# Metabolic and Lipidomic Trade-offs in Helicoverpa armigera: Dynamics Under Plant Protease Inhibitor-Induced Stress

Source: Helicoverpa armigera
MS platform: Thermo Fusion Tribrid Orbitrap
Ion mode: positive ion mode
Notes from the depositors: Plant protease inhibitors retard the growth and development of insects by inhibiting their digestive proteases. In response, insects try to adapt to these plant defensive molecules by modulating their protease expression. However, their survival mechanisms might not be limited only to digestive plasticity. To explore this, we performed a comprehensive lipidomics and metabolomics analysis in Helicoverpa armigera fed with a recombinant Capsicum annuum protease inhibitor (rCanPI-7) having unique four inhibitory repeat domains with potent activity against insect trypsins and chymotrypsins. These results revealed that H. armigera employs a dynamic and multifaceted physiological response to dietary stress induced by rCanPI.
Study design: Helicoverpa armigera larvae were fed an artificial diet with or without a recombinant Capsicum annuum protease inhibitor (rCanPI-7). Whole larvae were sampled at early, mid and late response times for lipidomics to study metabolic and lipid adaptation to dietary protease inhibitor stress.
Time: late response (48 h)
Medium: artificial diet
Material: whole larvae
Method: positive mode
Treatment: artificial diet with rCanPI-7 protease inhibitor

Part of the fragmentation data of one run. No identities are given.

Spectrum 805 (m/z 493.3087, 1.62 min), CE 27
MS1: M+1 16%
up to 5%: 475.2983,493.3082. 5 to 20%: 104.1064. 20 to 50%: 185.0756. over 50%: 184.0721.

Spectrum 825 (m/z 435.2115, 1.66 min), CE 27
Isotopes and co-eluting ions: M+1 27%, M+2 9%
5 to 20%: 102.8625,110.8622,119.0843,124.0902,140.0564,194.0550,303.3678,322.2088,406.0952,406.1609. over 50%: 435.2096.

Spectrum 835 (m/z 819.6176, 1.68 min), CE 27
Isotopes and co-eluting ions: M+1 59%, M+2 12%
5 to 20%: 518.3209. over 50%: 184.0722.

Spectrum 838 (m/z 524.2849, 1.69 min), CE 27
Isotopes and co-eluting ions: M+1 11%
up to 5%: 95.0851. 20 to 50%: 337.2714,338.2748. over 50%: 339.2776.

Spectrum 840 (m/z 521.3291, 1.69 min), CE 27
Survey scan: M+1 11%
up to 5%: 227.1990. 5 to 20%: 187.0798. over 50%: 184.0722,185.0757,186.0765.

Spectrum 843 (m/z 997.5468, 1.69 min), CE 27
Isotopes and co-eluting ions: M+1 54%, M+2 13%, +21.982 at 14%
5 to 20%: 337.2712. over 50%: 335.2556.

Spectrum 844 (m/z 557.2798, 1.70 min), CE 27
up to 5%: 89.0592. 5 to 20%: 87.0994,133.0850,147.0794,163.9581,227.1985,336.2591,497.2034. 20 to 50%: 86.0960,557.2795. over 50%: 162.9546,498.2064.

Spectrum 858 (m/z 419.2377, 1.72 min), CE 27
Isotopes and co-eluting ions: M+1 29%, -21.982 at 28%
up to 5%: 118.0851,271.1497,359.2173. over 50%: 419.2373.

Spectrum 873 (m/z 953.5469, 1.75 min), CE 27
20 to 50%: 337.2619. over 50%: 335.2556,336.2590.

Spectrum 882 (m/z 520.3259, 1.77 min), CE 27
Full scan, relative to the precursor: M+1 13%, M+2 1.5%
20 to 50%: 185.0754,186.0764. over 50%: 184.0724.

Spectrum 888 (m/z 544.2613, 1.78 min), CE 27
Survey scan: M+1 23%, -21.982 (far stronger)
up to 5%: 104.1064,227.1989,439.2190. 5 to 20%: 120.9654,185.0756,186.0763,457.2293. 20 to 50%: 184.0720,337.2713. over 50%: 207.9967.

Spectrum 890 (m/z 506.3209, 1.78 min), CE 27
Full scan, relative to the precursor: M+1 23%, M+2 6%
over 50%: 184.0721.
